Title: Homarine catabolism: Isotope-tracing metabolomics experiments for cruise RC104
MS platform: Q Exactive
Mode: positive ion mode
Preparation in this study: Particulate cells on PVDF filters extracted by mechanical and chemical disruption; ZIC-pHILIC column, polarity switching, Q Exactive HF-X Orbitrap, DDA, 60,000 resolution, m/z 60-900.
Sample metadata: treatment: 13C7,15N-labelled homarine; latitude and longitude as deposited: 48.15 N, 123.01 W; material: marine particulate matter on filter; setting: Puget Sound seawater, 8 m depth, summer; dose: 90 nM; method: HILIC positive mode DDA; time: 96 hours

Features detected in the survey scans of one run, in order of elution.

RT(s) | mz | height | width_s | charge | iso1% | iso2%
1384 | 542.9393 | 1.1e4 | 69 | - | - | -
1384 | 201.0010 | 1.0e4 | 112 | - | - | -
1384 | 192.9538 | 9.7e3 | 19 | - | - | -
1384 | 123.0557 | 8.9e3 | 11 | - | - | -
1384 | 241.9985 | 8.0e3 | 24 | - | - | -
1386 | 143.0549 | 2.8e4 | 80 | - | - | -
1386 | 141.0218 | 1.2e4 | 21 | - | - | -
1387 | 166.0708 | 4.7e4 | 134 | - | - | -
1387 | 396.9695 | 3.4e4 | 51 | 1 | 34 | -
1387 | 123.3941 | 1.6e4 | 22 | - | - | -
1387 | 320.1088 | 1.2e4 | 94 | - | - | -
1387 | 140.0166 | 1.2e4 | 78 | - | - | -
1387 | 214.9019 | 1.1e4 | 29 | - | - | -
1387 | 213.2812 | 1.1e4 | 29 | - | - | -
1387 | 147.0076 | 1.1e4 | 18 | - | - | -
1387 | 197.0166 | 9.8e3 | 19 | - | - | -
1387 | 386.9676 | 9.8e3 | 14 | - | - | -
1389 | 126.0412 | 6.1e4 | 354 | - | - | -
1389 | 199.0057 | 5.5e4 | 133 | - | - | -
1389 | 165.0638 | 4.3e4 | 26 | - | - | -
1389 | 414.9798 | 1.9e4 | 53 | - | - | -
1389 | 145.0187 | 1.2e4 | 63 | - | - | -
1390 | 240.9978 | 6.3e4 | 113 | - | - | -
1390 | 156.9823 | 3.3e4 | 8 | - | - | -
1390 | 240.0216 | 3.3e4 | 124 | - | - | -
1390 | 226.0211 | 3.2e4 | 68 | - | - | -
1390 | 412.9469 | 2.0e4 | 66 | - | - | -
1390 | 517.8905 | 1.6e4 | 66 | - | - | -
1390 | 242.0192 | 1.3e4 | 41 | - | - | -
1390 | 174.9930 | 1.2e4 | 38 | - | - | -
1390 | 125.0469 | 1.1e4 | 29 | - | - | -
1390 | 259.0079 | 9.6e3 | 9 | - | - | -
1391 | 201.0387 | 3.5e4 | 47 | - | - | -
1391 | 247.9601 | 3.3e4 | 128 | - | - | -
1391 | 345.9413 | 2.4e4 | 65 | - | - | -
1391 | 123.1122 | 1.2e4 | 14 | - | - | -
1391 | 498.9142 | 1.1e4 | 42 | - | - | -
1391 | 186.0164 | 8.9e3 | 13 | - | - | -
1391 | 179.0537 | 8.0e3 | 23 | - | - | -
1393 | 270.0107 | 2.0e4 | 63 | - | - | -
